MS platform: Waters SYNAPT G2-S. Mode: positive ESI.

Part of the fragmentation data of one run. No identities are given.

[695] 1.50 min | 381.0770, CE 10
<peaks>
(153.1779, 666)
(183.9593, 999)
(246.1028, 624)
(304.3718, 583)
(381.0768, 958)
</peaks>

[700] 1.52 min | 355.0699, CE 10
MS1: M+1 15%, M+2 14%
<peaks>
(51.9468, 405)
(73.0415, 405)
(108.1449, 405)
(163.0838, 405)
(218.1105, 378)
(274.8368, 999)
(316.8036, 378)
(344.0215, 459)
</peaks>

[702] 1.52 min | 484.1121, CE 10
<peaks>
(84.0441, 250)
(88.8861, 234)
(130.0510, 640)
(131.0417, 343)
(211.0173, 999)
(231.0337, 278)
(231.0423, 309)
(232.0425, 250)
(235.0145, 515)
(311.0528, 250)
(336.8499, 250)
(340.9314, 406)
(355.0661, 812)
(363.3032, 219)
(416.8814, 234)
(421.7953, 234)
(484.1071, 595)
</peaks>

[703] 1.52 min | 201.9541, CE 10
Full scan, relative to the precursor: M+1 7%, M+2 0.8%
<peaks>
(64.8678, 999)
(71.5460, 936)
(75.6018, 999)
(88.1045, 874)
(114.5942, 874)
(148.9892, 937)
(161.9806, 999)
</peaks>

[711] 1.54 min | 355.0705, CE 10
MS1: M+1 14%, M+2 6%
<peaks>
(147.8679, 341)
(164.1183, 536)
(233.8331, 804)
(235.7868, 341)
(258.9802, 999)
(276.0047, 439)
(315.8888, 560)
</peaks>

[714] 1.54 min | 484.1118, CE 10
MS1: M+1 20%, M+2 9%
<peaks>
(71.8980, 345)
(96.8812, 254)
(101.9614, 254)
(130.0483, 944)
(144.0094, 272)
(165.1135, 254)
(179.0448, 490)
(209.0039, 599)
(217.1111, 254)
(231.0390, 254)
(235.0182, 999)
(267.8170, 418)
(275.1558, 309)
(285.9485, 690)
(292.8314, 509)
(307.8690, 563)
(318.3084, 545)
(346.8716, 400)
(349.3009, 254)
(355.0720, 327)
(355.1048, 309)
(356.0845, 527)
(357.0651, 581)
(409.0779, 363)
(411.0808, 327)
(421.4787, 272)
(455.5219, 981)
(482.4919, 254)
</peaks>

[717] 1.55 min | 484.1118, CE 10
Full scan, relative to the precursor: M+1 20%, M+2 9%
<peaks>
(85.0412, 228)
(130.0461, 599)
(177.0313, 885)
(231.0423, 685)
(236.0212, 271)
(266.8847, 200)
(355.0709, 614)
(356.0728, 999)
(357.3169, 214)
(371.0169, 599)
(375.8140, 400)
(451.4315, 228)
(454.5143, 271)
(461.1881, 200)
(472.7701, 200)
</peaks>

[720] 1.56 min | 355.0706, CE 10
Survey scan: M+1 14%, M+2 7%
<peaks>
(81.9097, 535)
(112.9834, 500)
(121.9738, 535)
(136.8326, 500)
(181.0410, 571)
(232.9564, 500)
(244.9943, 500)
(285.8005, 500)
(309.9021, 999)
(344.2747, 500)
</peaks>

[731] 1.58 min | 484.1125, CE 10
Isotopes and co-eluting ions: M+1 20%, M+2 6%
<peaks>
(86.9897, 612)
(153.0668, 478)
(179.7923, 999)
(185.8575, 612)
(189.0128, 709)
(192.8903, 483)
(203.9812, 580)
(211.0137, 612)
(231.0421, 902)
(235.0164, 774)
(251.8326, 483)
(304.1345, 612)
(320.9756, 838)
(415.7191, 451)
(467.3792, 709)
</peaks>

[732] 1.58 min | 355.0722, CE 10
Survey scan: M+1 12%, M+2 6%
<peaks>
(128.8846, 429)
(136.9260, 478)
(164.7934, 326)
(181.0204, 369)
(205.0094, 499)
(224.0863, 304)
(231.7876, 326)
(235.0182, 630)
(236.0436, 348)
(265.0242, 326)
(266.2454, 413)
(293.3210, 326)
(314.9312, 999)
</peaks>

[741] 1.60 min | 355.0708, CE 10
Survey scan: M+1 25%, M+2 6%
<peaks>
(67.0453, 601)
(109.0962, 583)
(123.0196, 583)
(260.8886, 958)
(316.9812, 999)
</peaks>

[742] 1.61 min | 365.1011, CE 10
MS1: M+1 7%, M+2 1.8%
<peaks>
(51.0131, 97)
(98.9833, 115)
(103.8977, 91)
(185.0432, 401)
(203.0491, 97)
(325.7936, 115)
(365.1010, 999)
</peaks>

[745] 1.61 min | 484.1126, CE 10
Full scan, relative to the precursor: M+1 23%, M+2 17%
<peaks>
(75.9206, 268)
(133.0421, 375)
(177.0313, 339)
(179.0247, 392)
(235.0156, 553)
(263.2971, 285)
(302.8371, 589)
(309.2523, 268)
(310.0099, 357)
(322.8145, 303)
(339.3365, 446)
(356.0747, 464)
(414.8217, 268)
(426.7711, 999)
(430.7961, 303)
(484.1109, 428)
</peaks>

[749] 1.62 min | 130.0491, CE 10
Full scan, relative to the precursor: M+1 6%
<peaks>
(53.2402, 779)
(53.7756, 899)
(71.9325, 699)
(71.9751, 699)
(72.1700, 699)
(74.3566, 999)
(81.2976, 799)
(83.6373, 799)
(91.2250, 699)
(93.6613, 699)
(104.3842, 799)
</peaks>

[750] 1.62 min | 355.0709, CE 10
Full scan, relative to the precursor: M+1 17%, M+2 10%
<peaks>
(70.9829, 400)
(95.0533, 375)
(112.9647, 523)
(169.8868, 999)
(197.9032, 524)
(218.1333, 375)
(281.1948, 375)
(297.9261, 425)
(298.8437, 824)
(351.1603, 375)
</peaks>

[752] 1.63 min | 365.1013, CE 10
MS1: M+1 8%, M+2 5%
<peaks>
(99.9937, 411)
(108.0509, 441)
(114.0381, 999)
(185.0407, 558)
(202.7657, 411)
(264.8486, 441)
(307.8320, 558)
(327.8425, 970)
(346.0268, 529)
</peaks>

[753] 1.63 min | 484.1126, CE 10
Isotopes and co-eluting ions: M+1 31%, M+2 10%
<peaks>
(138.9829, 246)
(144.0130, 442)
(151.8608, 262)
(172.0194, 229)
(177.0313, 999)
(202.0444, 475)
(224.1081, 246)
(231.0528, 246)
(355.0712, 426)
(411.4766, 262)
(445.8551, 246)
(484.1062, 262)
(484.1187, 426)
</peaks>

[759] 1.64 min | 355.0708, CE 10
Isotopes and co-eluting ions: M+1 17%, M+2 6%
<peaks>
(105.0910, 359)
(114.1269, 384)
(128.0054, 384)
(133.8946, 359)
(153.0453, 359)
(207.8573, 538)
(210.1545, 384)
(231.1817, 410)
(242.8492, 999)
(250.8008, 384)
(255.0200, 359)
</peaks>

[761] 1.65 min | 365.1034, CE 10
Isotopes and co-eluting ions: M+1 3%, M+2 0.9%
<peaks>
(51.0433, 497)
(69.9449, 240)
(117.9178, 225)
(148.8714, 225)
(154.0554, 353)
(169.8721, 257)
(172.0653, 240)
(178.9580, 834)
(269.9251, 240)
(293.2711, 225)
(297.1933, 225)
(306.0263, 240)
(331.7222, 305)
(346.7039, 337)
(365.1018, 999)
(365.1088, 400)
</peaks>

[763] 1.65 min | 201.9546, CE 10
<peaks>
(69.9494, 999)
(76.9155, 749)
(114.9595, 983)
(158.9354, 699)
(160.9600, 699)
</peaks>

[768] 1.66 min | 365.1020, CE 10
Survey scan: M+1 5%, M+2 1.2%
<peaks>
(82.9233, 340)
(138.0199, 976)
(214.8564, 318)
(224.1728, 999)
(236.9607, 340)
(254.1099, 454)
(256.2078, 590)
(343.2799, 318)
(365.1021, 340)
</peaks>

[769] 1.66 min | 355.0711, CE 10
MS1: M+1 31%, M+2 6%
<peaks>
(192.8775, 218)
(209.9547, 999)
(239.8648, 179)
(241.3034, 448)
(257.0133, 192)
(288.8773, 205)
(294.8344, 538)
(296.1153, 218)
(323.1916, 179)
</peaks>

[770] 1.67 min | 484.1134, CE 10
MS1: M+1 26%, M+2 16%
<peaks>
(130.0438, 218)
(130.0491, 999)
(189.0121, 516)
(230.9113, 653)
(267.8817, 241)
(344.0334, 241)
(356.0706, 241)
(364.1305, 241)
(405.4150, 241)
(409.9709, 241)
(415.8222, 258)
(418.8658, 258)
(433.7201, 241)
(448.3264, 258)
(449.7907, 309)
(484.1196, 292)
</peaks>

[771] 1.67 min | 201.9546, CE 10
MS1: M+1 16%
<peaks>
(117.0307, 613)
(132.1756, 517)
(134.9184, 999)
(161.0972, 482)
(186.9349, 551)
(188.2053, 482)
</peaks>

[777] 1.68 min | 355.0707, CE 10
<peaks>
(86.0299, 483)
(179.0242, 741)
(212.9138, 999)
(237.7939, 483)
(240.1796, 644)
(340.0605, 644)
</peaks>

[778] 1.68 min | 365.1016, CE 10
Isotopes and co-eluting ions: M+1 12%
<peaks>
(56.0002, 111)
(117.0303, 119)
(185.0403, 254)
(196.8418, 365)
(203.0529, 127)
(204.0547, 230)
(243.8413, 143)
(254.7234, 119)
(293.9746, 119)
(304.7950, 119)
(311.3663, 309)
(327.8959, 222)
(365.1007, 999)
</peaks>

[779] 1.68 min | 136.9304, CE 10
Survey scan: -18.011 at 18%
<peaks>
(55.3095, 999)
(59.2512, 999)
(91.3584, 999)
(99.2401, 932)
(106.6200, 999)
</peaks>

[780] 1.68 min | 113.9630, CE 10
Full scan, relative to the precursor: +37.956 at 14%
<peaks>
(54.2047, 881)
(56.0519, 881)
(105.4045, 999)
(110.9401, 999)
</peaks>

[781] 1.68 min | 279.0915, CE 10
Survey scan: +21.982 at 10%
<peaks>
(87.9517, 254)
(92.0266, 272)
(129.0697, 545)
(140.0161, 872)
(184.8308, 309)
(188.7784, 291)
(199.8570, 381)
(200.0316, 472)
(275.9684, 254)
(279.0892, 999)
</peaks>

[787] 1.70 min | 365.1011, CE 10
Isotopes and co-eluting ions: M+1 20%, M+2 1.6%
<peaks>
(56.0002, 121)
(99.9440, 138)
(185.0381, 475)
(243.7800, 130)
(244.8333, 328)
(291.8352, 147)
(322.1590, 225)
(332.8589, 121)
(334.9895, 121)
(341.3567, 130)
(348.2133, 121)
(365.1013, 999)
</peaks>
